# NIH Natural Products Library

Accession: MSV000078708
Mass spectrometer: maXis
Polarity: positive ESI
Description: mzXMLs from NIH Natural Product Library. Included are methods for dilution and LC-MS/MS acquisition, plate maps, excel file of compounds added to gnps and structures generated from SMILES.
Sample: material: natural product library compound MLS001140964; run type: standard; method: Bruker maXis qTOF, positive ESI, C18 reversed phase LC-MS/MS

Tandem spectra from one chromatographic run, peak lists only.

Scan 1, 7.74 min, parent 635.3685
1) 234.147 (454)
2) 251.091 (655)
3) 262.154 (462)
4) 269.094 (597)
5) 311.129 (445)
6) 568.985 (513)
7) 575.347 (597)
8) 632.425 (538)
9) 633.432 (563)
10) 633.439 (1000)

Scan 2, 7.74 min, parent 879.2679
1) 116.053 (144)
2) 172.116 (613)
3) 173.119 (68)
4) 270.021 (38)
5) 286.038 (65)
6) 471.107 (1000)
7) 472.107 (247)
8) 473.105 (582)
9) 474.105 (122)
10) 475.101 (75)

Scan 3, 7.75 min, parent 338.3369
1) 97.101 (489)
2) 131.991 (404)
3) 133.976 (479)
4) 137.137 (458)
5) 155.994 (351)
6) 163.136 (404)
7) 184.894 (447)
8) 209.133 (351)
9) 254.285 (394)
10) 311.161 (1000)

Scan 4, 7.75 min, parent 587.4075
1) 192.047 (105)
2) 256.266 (117)
3) 257.238 (91)
4) 310.308 (93)
5) 341.718 (89)
6) 506.694 (103)
7) 529.356 (105)
8) 541.419 (98)
9) 584.851 (103)
10) 587.411 (1000)

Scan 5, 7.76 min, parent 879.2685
1) 116.053 (157)
2) 128.144 (62)
3) 172.117 (522)
4) 173.120 (55)
5) 286.036 (45)
6) 471.108 (1000)
7) 472.111 (267)
8) 473.105 (706)
9) 474.107 (116)
10) 475.100 (75)

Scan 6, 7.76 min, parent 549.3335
1) 133.063 (295)
2) 139.078 (270)
3) 179.071 (305)
4) 185.081 (263)
5) 225.075 (1000)
6) 377.198 (355)
7) 437.211 (327)
8) 489.321 (965)
9) 546.386 (422)
10) 549.336 (451)

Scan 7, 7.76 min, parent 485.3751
1) 129.157 (612)
2) 142.936 (857)
3) 183.015 (714)
4) 195.126 (816)
5) 265.248 (1000)
6) 278.306 (592)
7) 351.168 (694)
8) 371.152 (633)
9) 399.301 (612)
10) 482.287 (735)

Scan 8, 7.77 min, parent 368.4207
1) 120.087 (198)
2) 121.103 (198)
3) 134.103 (144)
4) 142.163 (171)
5) 142.940 (128)
6) 235.825 (163)
7) 266.719 (163)
8) 310.350 (140)
9) 363.800 (152)
10) 368.426 (1000)

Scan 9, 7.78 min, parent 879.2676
1) 116.054 (315)
2) 172.117 (1000)
3) 173.119 (79)
4) 174.111 (64)
5) 286.037 (126)
6) 471.108 (976)
7) 472.111 (251)
8) 473.104 (488)
9) 474.104 (110)
10) 475.101 (89)

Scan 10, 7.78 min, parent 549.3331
1) 139.076 (422)
2) 167.074 (508)
3) 179.070 (326)
4) 185.084 (368)
5) 207.067 (1000)
6) 225.077 (492)
7) 281.143 (326)
8) 491.333 (407)
9) 547.368 (450)
10) 549.330 (391)

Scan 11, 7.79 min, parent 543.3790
1) 110.057 (807)
2) 124.114 (912)
3) 140.963 (789)
4) 167.072 (860)
5) 183.064 (807)
6) 184.889 (895)
7) 185.888 (895)
8) 251.096 (807)
9) 344.727 (1000)
10) 434.271 (929)

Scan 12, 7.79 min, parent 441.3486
1) 109.061 (714)
2) 135.001 (643)
3) 167.085 (750)
4) 181.052 (875)
5) 212.239 (679)
6) 281.022 (875)
7) 316.871 (643)
8) 320.278 (821)
9) 371.162 (1000)
10) 380.388 (768)

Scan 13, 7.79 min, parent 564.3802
1) 110.065 (806)
2) 166.128 (895)
3) 379.229 (821)
4) 392.244 (866)
5) 504.357 (970)
6) 506.404 (761)
7) 561.399 (791)
8) 562.361 (835)
9) 562.402 (1000)
10) 562.864 (911)

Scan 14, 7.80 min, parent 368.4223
1) 114.136 (183)
2) 116.958 (220)
3) 185.051 (290)
4) 198.034 (215)
5) 268.268 (199)
6) 326.192 (231)
7) 346.170 (285)
8) 353.208 (215)
9) 366.345 (145)
10) 368.424 (1000)

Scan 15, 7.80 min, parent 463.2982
1) 136.083 (326)
2) 145.834 (362)
3) 148.980 (319)
4) 232.095 (333)
5) 244.986 (340)
6) 345.651 (312)
7) 351.178 (546)
8) 352.182 (340)
9) 377.217 (312)
10) 463.303 (1000)

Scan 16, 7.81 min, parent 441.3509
1) 109.063 (291)
2) 128.947 (343)
3) 153.055 (560)
4) 181.049 (515)
5) 209.122 (306)
6) 235.131 (306)
7) 247.256 (418)
8) 413.216 (313)
9) 438.493 (299)
10) 441.357 (1000)

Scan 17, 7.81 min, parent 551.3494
1) 165.054 (717)
2) 180.076 (604)
3) 183.062 (830)
4) 225.080 (972)
5) 298.349 (679)
6) 377.199 (623)
7) 437.226 (1000)
8) 489.309 (717)
9) 549.340 (934)
10) 551.350 (792)

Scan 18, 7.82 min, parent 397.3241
1) 151.111 (251)
2) 154.051 (222)
3) 162.060 (275)
4) 173.993 (251)
5) 185.110 (299)
6) 192.105 (198)
7) 311.293 (341)
8) 337.153 (234)
9) 387.235 (270)
10) 397.326 (1000)

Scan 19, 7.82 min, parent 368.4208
1) 121.125 (185)
2) 232.854 (167)
3) 248.140 (225)
4) 254.281 (220)
5) 263.045 (211)
6) 268.265 (176)
7) 299.063 (203)
8) 326.325 (167)
9) 353.148 (159)
10) 368.425 (1000)

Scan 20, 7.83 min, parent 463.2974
1) 101.926 (700)
2) 165.051 (629)
3) 184.893 (657)
4) 217.041 (757)
5) 243.944 (757)
6) 282.813 (714)
7) 301.062 (714)
8) 350.873 (785)
9) 352.178 (1000)
10) 461.771 (643)

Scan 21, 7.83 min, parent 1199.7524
1) 211.758 (46)
2) 219.177 (107)
3) 364.894 (42)
4) 401.938 (46)
5) 415.200 (79)
6) 899.608 (46)
7) 920.883 (62)
8) 921.565 (43)
9) 1184.581 (55)
10) 1199.767 (1000)

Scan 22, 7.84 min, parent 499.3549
1) 194.060 (215)
2) 223.090 (215)
3) 237.196 (271)
4) 269.799 (288)
5) 320.854 (305)
6) 338.034 (322)
7) 347.207 (249)
8) 369.210 (350)
9) 497.423 (237)
10) 499.362 (1000)

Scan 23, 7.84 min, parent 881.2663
1) 116.051 (160)
2) 158.965 (104)
3) 172.115 (381)
4) 173.116 (145)
5) 202.130 (117)
6) 471.106 (1000)
7) 472.111 (359)
8) 473.104 (734)
9) 473.312 (102)
10) 474.106 (205)

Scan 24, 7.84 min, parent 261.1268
1) 133.102 (563)
2) 168.072 (750)
3) 202.048 (1000)
4) 206.133 (542)
5) 221.077 (709)
6) 247.109 (833)

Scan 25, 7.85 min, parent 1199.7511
1) 219.175 (132)
2) 563.216 (46)
3) 730.300 (52)
4) 770.171 (42)
5) 899.571 (41)
6) 901.569 (45)
7) 921.584 (59)
8) 922.591 (49)
9) 1005.606 (48)
10) 1199.768 (1000)

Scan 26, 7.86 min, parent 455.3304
1) 116.054 (349)
2) 131.165 (341)
3) 184.895 (674)
4) 186.130 (295)
5) 280.139 (310)
6) 281.189 (341)
7) 291.124 (372)
8) 360.781 (326)
9) 414.208 (403)
10) 455.334 (1000)

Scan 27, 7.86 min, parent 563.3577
1) 105.906 (868)
2) 109.065 (735)
3) 197.027 (853)
4) 217.102 (750)
5) 369.211 (691)
6) 391.209 (779)
7) 460.335 (691)
8) 487.437 (691)
9) 560.404 (691)
10) 561.409 (1000)

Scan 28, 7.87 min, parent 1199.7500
1) 219.174 (587)
2) 220.179 (309)
3) 221.187 (251)
4) 564.217 (323)
5) 677.382 (327)
6) 731.422 (238)
7) 899.606 (278)
8) 921.589 (1000)
9) 922.591 (336)
10) 1197.742 (273)

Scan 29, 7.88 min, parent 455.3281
1) 207.903 (943)
2) 242.299 (1000)
3) 259.148 (811)
4) 288.140 (792)
5) 289.178 (868)
6) 345.237 (717)
7) 353.293 (849)
8) 385.178 (679)
9) 426.988 (868)
10) 453.253 (755)

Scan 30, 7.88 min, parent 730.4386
1) 163.112 (365)
2) 272.167 (283)
3) 346.168 (910)
4) 364.177 (316)
5) 391.286 (320)
6) 670.434 (348)
7) 727.481 (443)
8) 727.981 (402)
9) 728.497 (1000)
10) 730.450 (983)
